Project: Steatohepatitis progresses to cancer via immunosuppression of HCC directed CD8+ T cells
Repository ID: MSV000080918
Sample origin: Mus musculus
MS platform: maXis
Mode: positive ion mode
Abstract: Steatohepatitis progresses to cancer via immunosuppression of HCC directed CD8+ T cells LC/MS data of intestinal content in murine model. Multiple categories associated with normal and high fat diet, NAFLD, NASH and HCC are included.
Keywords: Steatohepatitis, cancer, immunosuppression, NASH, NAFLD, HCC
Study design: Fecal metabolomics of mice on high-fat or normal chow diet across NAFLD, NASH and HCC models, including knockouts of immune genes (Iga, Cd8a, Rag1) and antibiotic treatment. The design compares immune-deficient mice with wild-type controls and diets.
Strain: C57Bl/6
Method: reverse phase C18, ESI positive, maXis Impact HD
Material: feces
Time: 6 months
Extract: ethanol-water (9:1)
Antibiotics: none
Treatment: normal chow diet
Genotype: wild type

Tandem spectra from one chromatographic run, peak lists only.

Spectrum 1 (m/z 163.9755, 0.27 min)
85.026/6; 96.921/9
98.896/9; 101.007/5
119.999/6; 124.019/13
137.029/13; 142.032/20
160.039/7; 163.975/100

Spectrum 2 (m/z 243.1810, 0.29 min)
84.046/4; 104.106/100
120.061/4; 132.078/5
138.066/3; 147.111/4
148.005/3; 151.977/3
162.061/4; 169.091/3
180.105/3; 181.989/4
184.041/6; 185.100/3
193.028/4; 196.106/3
203.013/4; 203.050/56
204.019/3; 215.995/3
221.062/4; 226.077/5
243.180/6

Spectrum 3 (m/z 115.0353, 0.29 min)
75.960/4; 87.057/4
99.039/3; 100.077/4
113.019/4; 115.035/100

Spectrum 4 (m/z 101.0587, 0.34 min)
83.048/17; 84.079/5
85.030/6; 101.059/100

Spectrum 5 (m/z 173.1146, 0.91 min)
84.077/23; 84.960/86
86.093/39; 90.949/45
109.022/25; 112.085/20
114.947/24; 129.103/32
130.086/19; 130.098/29
130.990/23; 132.958/85
143.115/42; 143.990/29
144.113/23; 145.103/27
149.002/20; 149.939/19
149.960/55; 150.956/20
151.115/21; 153.977/19
155.970/100; 162.035/27
165.118/21; 168.979/21
169.131/24; 171.108/20

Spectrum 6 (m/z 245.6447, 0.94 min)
84.044/56; 84.079/44
86.096/96; 87.096/60
111.090/50; 116.072/94
129.067/68; 129.101/100
130.083/99; 147.043/44
147.118/49; 149.132/50
158.075/69; 159.013/50
168.068/50; 175.144/44
186.125/67; 188.139/58
195.024/65; 199.110/46
200.112/47; 204.981/50
225.128/51; 227.083/51
228.044/51; 228.137/79
243.135/63; 244.126/76

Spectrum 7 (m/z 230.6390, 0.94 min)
84.043/33; 85.032/42
86.095/100; 114.104/31
116.072/32; 130.078/79
142.085/99; 143.086/36
147.106/65; 148.118/35
151.108/48; 160.184/36
170.974/31; 172.092/33
175.074/31; 188.064/36
194.074/37; 197.117/48
198.074/57; 206.120/38
212.039/35; 213.126/64
215.090/41; 218.160/33
221.106/32; 221.136/40
228.870/33; 229.116/90

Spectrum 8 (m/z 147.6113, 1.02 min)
84.082/17; 84.959/8
107.050/34; 120.081/14
121.006/9; 130.060/14
134.088/5; 137.067/8
139.049/7; 139.098/100

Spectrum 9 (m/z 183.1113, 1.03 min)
84.080/18; 95.047/5
97.967/22; 98.964/6
113.962/13; 116.972/6
118.941/6; 120.080/42
124.077/8; 126.053/5
129.100/33; 130.086/28
131.974/10; 136.071/5
140.044/8; 140.995/4
141.957/85; 147.109/32
155.067/5; 156.075/6
159.966/100; 160.967/7
165.002/6; 166.051/5
178.107/9; 183.111/52

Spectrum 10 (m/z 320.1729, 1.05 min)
86.094/8; 86.114/6
127.083/6; 128.108/5
129.101/5; 134.101/6
155.077/6; 173.071/5
180.075/5; 187.090/6
201.122/9; 205.074/5
207.096/6; 209.981/5
215.138/24; 227.991/7
228.998/5; 233.129/9
243.134/9; 244.137/7
258.255/6; 261.120/40
263.153/6; 264.128/11
303.141/6; 318.159/19
318.200/7; 320.169/100

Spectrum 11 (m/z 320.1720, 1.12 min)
95.020/3; 120.083/4
126.057/3; 127.085/4
133.033/3; 134.060/5
140.069/3; 147.073/3
149.999/3; 170.102/3
187.129/4; 187.151/6
188.105/3; 188.220/3
201.119/6; 202.090/4
215.143/6; 216.101/4
219.097/4; 221.111/4
229.122/9; 233.128/15
248.099/4; 261.124/33
268.080/3; 284.159/3
301.093/3; 320.170/100

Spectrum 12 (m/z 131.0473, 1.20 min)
84.960/24; 86.095/27
103.053/100; 104.056/11
131.047/47

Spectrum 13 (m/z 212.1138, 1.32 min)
84.047/14; 99.043/10
102.042/11; 103.054/19
104.051/11; 120.079/100
121.079/12; 122.086/10
125.094/12; 129.103/15
130.064/12; 130.086/21
132.957/21; 136.929/18
147.113/23; 153.980/11
161.045/12; 179.128/21
183.055/19; 183.120/13
186.087/12; 190.115/17
191.966/11; 193.037/11
195.025/11; 203.110/73
204.111/14; 204.972/11

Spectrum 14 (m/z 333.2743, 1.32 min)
86.095/9; 133.100/11
134.041/19; 135.119/7
147.077/11; 147.099/8
149.060/18; 149.097/9
151.149/9; 161.132/10
171.027/8; 173.128/19
183.065/9; 192.063/10
199.140/12; 200.153/8
201.118/31; 203.073/7
214.991/9; 247.036/7
255.052/10; 270.129/8
322.844/9; 331.162/12
331.192/29; 331.254/74
331.704/10; 333.273/100

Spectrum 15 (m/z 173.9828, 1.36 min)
90.947/7; 95.059/8
109.100/15; 111.980/9
114.946/10; 116.066/7
116.967/6; 122.021/9
132.957/63; 139.079/16
141.945/9; 142.953/9
146.056/10; 147.000/9
147.048/12; 149.978/12
150.966/22; 155.972/63
156.979/8; 167.951/10
168.032/9; 168.982/16
173.980/100

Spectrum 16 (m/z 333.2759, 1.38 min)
84.081/19; 97.933/21
104.050/18; 114.067/12
123.057/15; 129.098/19
173.129/35; 176.105/13
185.124/13; 189.084/19
201.121/14; 216.100/17
221.127/18; 233.131/13
254.206/13; 267.128/19
273.047/15; 279.109/13
284.031/16; 285.052/13
288.241/13; 316.150/24
323.126/13; 326.656/16
331.188/15; 331.262/84
331.665/13; 333.273/100

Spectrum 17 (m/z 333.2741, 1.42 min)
86.096/28; 104.053/27
115.050/10; 119.088/10
129.101/11; 130.085/17
131.094/12; 149.131/10
155.097/10; 163.069/14
168.998/10; 171.107/14
173.126/18; 177.165/14
179.124/22; 183.113/10
201.122/20; 223.069/9
255.086/10; 284.090/10
286.067/15; 287.061/9
294.811/10; 311.180/11
316.233/11; 331.254/55
331.665/27; 333.275/100

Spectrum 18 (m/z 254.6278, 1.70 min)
102.055/3; 116.068/3
120.079/100; 121.083/12
158.089/6; 159.075/7
175.117/13; 187.069/4
227.100/3

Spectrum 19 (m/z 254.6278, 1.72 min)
84.045/3; 86.096/5
103.053/6; 120.080/100
121.082/12; 129.100/4
130.097/3; 136.072/3
141.062/3; 147.111/3
158.090/8; 159.073/10
166.084/33; 175.117/17
177.101/3; 205.094/4
207.109/5; 235.105/4
253.116/25

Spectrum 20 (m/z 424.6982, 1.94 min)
86.096/4; 115.082/3
120.079/76; 121.082/8
129.102/5; 136.075/5
173.054/5; 175.118/5
191.116/21; 192.120/3
219.110/25; 220.115/3
255.138/7; 272.169/3
276.132/2; 288.079/5
311.119/2; 343.209/11
359.118/3; 422.198/3
422.709/5; 423.187/7
424.697/100

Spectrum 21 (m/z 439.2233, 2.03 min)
110.070/4; 143.116/14
171.111/26; 215.136/8
221.100/3; 354.170/100
354.671/32; 355.174/6
389.693/4; 396.151/5
437.242/6; 439.222/30

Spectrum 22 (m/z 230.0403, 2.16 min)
86.096/58; 87.100/16
97.995/15; 110.072/10
118.083/11; 121.087/12
129.098/10; 132.071/11
132.098/11; 137.118/15
142.059/19; 147.111/10
148.045/12; 153.084/12
158.087/11; 165.905/14
185.103/10; 186.820/13
192.974/10; 195.165/13
206.114/11; 211.081/18
212.087/16; 213.099/11
215.094/12; 218.142/12
230.040/100

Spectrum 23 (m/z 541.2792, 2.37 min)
86.097/14; 110.069/8
120.079/9; 129.101/18
136.075/35; 147.112/13
173.088/6; 185.115/6
187.142/68; 215.137/44
216.142/15; 229.150/7
244.123/6; 245.074/5
251.102/8; 258.142/10
272.160/6; 275.170/6
278.118/5; 366.121/7
480.175/5; 532.271/6
532.770/6; 538.212/7
538.276/8; 538.761/12
539.272/10; 541.278/100

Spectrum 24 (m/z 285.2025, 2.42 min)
86.096/100; 110.071/28
116.068/16; 129.100/39
130.086/16; 144.123/18
147.112/40; 148.114/13
156.073/14; 173.129/13
174.086/15; 182.106/13
185.164/70; 198.158/16
213.156/52; 222.893/15
223.083/14; 225.093/17
226.152/32; 244.162/76
245.163/13; 251.146/12
267.165/12; 280.897/17
285.206/56

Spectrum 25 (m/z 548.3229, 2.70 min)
86.096/22; 129.100/4
147.111/5; 169.094/3
183.149/8; 187.141/3
199.179/30; 203.101/10
211.143/6; 215.136/4
226.153/4; 227.173/25
231.095/10; 244.163/25
302.133/6; 325.186/8
328.221/5; 341.183/6
358.207/8; 435.240/13
435.741/5; 528.302/4
539.319/23; 539.823/13
540.325/4; 545.288/4
546.280/4; 548.323/100

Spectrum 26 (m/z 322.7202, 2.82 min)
84.079/4; 86.096/33
111.047/4; 120.081/6
124.080/4; 130.086/9
143.116/100; 144.125/5
147.113/16; 148.119/6
164.072/13; 171.110/26
182.079/16; 187.095/5
187.143/15; 193.098/5
211.145/5; 215.136/9
236.172/5; 249.116/4
260.192/9; 261.061/4
285.833/4; 294.208/4
305.215/4; 315.179/4
321.145/5; 322.719/8

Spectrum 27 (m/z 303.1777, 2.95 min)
86.089/9; 107.085/10
110.067/9; 115.074/49
116.072/19; 119.084/32
120.080/25; 143.084/9
147.105/9; 156.078/9
159.117/33; 161.135/12
176.076/10; 180.100/17
189.125/13; 203.142/100
204.145/17; 212.097/10
221.150/52; 249.148/11
260.107/11; 264.113/11
266.088/10; 283.207/13
289.106/13; 293.189/13
299.192/11; 301.118/12

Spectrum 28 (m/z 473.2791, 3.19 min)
86.096/68; 120.079/100
121.083/24; 136.073/51
143.116/91; 157.129/18
158.089/34; 161.037/19
171.110/46; 185.090/32
186.121/18; 187.100/39
213.157/19; 215.135/61
217.132/35; 229.118/22
229.148/23; 247.139/35
261.159/20; 274.120/20
314.694/43; 318.178/20
388.226/95; 388.724/40
389.236/29; 461.182/25
471.295/24; 473.278/64

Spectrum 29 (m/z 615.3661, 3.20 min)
86.095/63; 110.073/16
120.079/47; 129.098/22
136.073/23; 143.117/15
147.111/15; 155.083/30
157.130/33; 169.132/20
185.126/66; 187.144/17
197.129/20; 201.087/21
201.118/22; 215.138/30
217.127/30; 229.149/30
249.094/14; 256.166/29
283.176/14; 314.158/24
357.208/15; 385.204/23
542.267/15; 613.352/19
613.815/21; 615.371/100

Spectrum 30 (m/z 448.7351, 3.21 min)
84.084/19; 86.096/33
110.070/24; 120.079/100
129.102/21; 130.068/23
147.112/29; 159.090/35
170.058/21; 175.117/44
186.084/22; 191.117/78
197.126/41; 215.136/45
219.109/24; 229.149/31
243.132/29; 290.145/39
316.130/22; 330.674/26
339.679/21; 347.172/33
370.201/26; 398.703/29
413.209/33; 429.175/20
446.230/38; 447.230/51
